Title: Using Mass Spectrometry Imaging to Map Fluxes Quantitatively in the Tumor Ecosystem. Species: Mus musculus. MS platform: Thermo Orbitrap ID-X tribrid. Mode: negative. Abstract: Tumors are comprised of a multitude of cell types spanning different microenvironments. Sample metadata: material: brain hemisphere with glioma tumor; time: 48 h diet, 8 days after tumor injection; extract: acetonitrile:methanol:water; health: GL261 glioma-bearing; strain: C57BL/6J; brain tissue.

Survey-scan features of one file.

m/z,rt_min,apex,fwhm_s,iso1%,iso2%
236.953,5.06,2.3e3,40,-,-
185.046,5.06,2.1e3,13,-,-
73.029,5.06,2.0e3,13,-,-
160.949,5.06,1.6e3,53,-,-
191.017,5.10,1.1e4,17,-,-
147.028,5.10,1.0e4,32,-,-
254.012,5.10,6.4e3,11,-,-
78.958,5.10,6.2e3,10,-,-
95.979,5.10,5.2e3,36,-,-
93.001,5.10,3.8e3,46,-,-
209.027,5.10,3.0e3,13,-,-
75.962,5.10,2.7e3,31,-,-
209.067,5.10,2.1e3,13,-,-
496.987,5.13,5.3e3,11,21,-
245.037,5.13,4.8e3,11,-,-
87.008,5.13,3.3e3,32,-,-
426.995,5.13,2.9e3,11,-,-
152.996,5.13,2.5e3,13,-,-
255.229,5.13,1.9e3,13,-,-
194.903,5.13,1.6e3,46,-,-
240.052,5.16,1.5e4,11,12,-
105.936,5.16,1.0e4,9,-,-
114.936,5.16,8.6e3,11,-,-
267.025,5.16,8.0e3,11,-,-
157.123,5.16,7.0e3,37,-,-
99.926,5.16,7.0e3,8,-,-
191.067,5.16,5.5e3,13,-,-
131.046,5.16,5.4e3,13,-,-
437.071,5.16,4.7e3,11,-,-
419.008,5.16,4.6e3,11,-,-
132.929,5.16,3.3e3,8,-,-
101.061,5.16,3.0e3,28,-,-
117.929,5.16,2.5e3,9,-,-
210.034,5.16,2.5e3,62,-,-
103.043,5.16,2.3e3,21,-,-
528.135,5.16,2.2e3,6,-,-
232.094,5.16,1.9e3,17,-,-
145.051,5.16,1.8e3,23,-,-
112.052,5.19,1.8e4,62,-,-
235.954,5.19,1.6e4,38,-,-
166.975,5.19,1.4e4,11,-,-
83.025,5.19,1.1e4,15,-,-
304.066,5.19,8.5e3,9,11,-
92.022,5.19,6.2e3,11,-,-
75.009,5.19,5.4e3,17,-,-
276.979,5.19,4.9e3,11,-,-
354.956,5.19,3.7e3,11,-,-
121.041,5.19,3.6e3,56,-,-
565.177,5.19,3.5e3,8,-,-
482.094,5.19,3.2e3,9,-,-
159.030,5.19,2.9e3,11,-,-
273.121,5.19,2.8e3,11,-,-
79.957,5.19,2.1e3,24,-,-
258.968,5.19,1.5e3,9,-,-
174.017,5.22,3.3e4,15,-,-
96.970,5.22,2.1e4,11,-,-
96.977,5.22,2.0e4,46,-,-
232.925,5.22,1.3e4,46,-,-
94.983,5.22,7.7e3,19,-,-
88.040,5.22,6.8e3,26,-,-
173.957,5.22,5.5e3,21,15,-
100.986,5.22,5.4e3,26,-,-
71.014,5.22,5.4e3,11,-,-
155.947,5.22,5.4e3,51,-,-
130.023,5.22,3.6e3,19,-,-
89.026,5.22,2.9e3,13,-,-
282.075,5.22,2.0e3,9,-,-
93.973,5.22,1.8e3,9,-,-
233.924,5.22,1.8e3,48,-,-
377.002,5.22,1.6e3,9,-,-
117.019,5.25,6.9e3,11,-,-
99.926,5.25,6.4e3,9,-,-
171.030,5.25,6.0e3,8,-,-
116.934,5.25,3.7e3,70,-,-
282.077,5.25,2.7e3,13,-,-
76.971,5.25,2.4e3,13,-,-
382.997,5.25,1.9e3,9,-,-
442.962,5.25,1.8e3,51,-,-
91.024,5.25,1.6e3,13,-,-
222.098,5.29,2.2e4,8,-,-
192.023,5.29,6.3e3,17,-,-
168.078,5.29,5.8e3,13,-,-
73.029,5.29,5.7e3,13,-,-
99.020,5.29,4.2e3,13,-,-
91.030,5.29,2.1e3,19,-,-
135.045,5.29,1.6e3,48,-,-
123.902,5.32,2.9e4,21,-,-
171.030,5.32,9.4e3,7,-,-
174.957,5.32,7.9e3,48,-,-
148.033,5.32,4.4e3,9,-,-
242.052,5.32,3.2e3,13,-,-
321.049,5.32,3.1e3,9,-,-
256.050,5.32,3.0e3,19,-,-
89.027,5.32,2.5e3,25,-,-
443.190,5.32,2.4e3,9,-,-
228.994,5.32,2.3e3,17,-,-
76.972,5.32,2.1e3,21,-,-
103.004,5.32,1.8e3,19,-,-
143.035,5.32,1.7e3,38,-,-
93.973,5.32,1.7e3,13,-,-
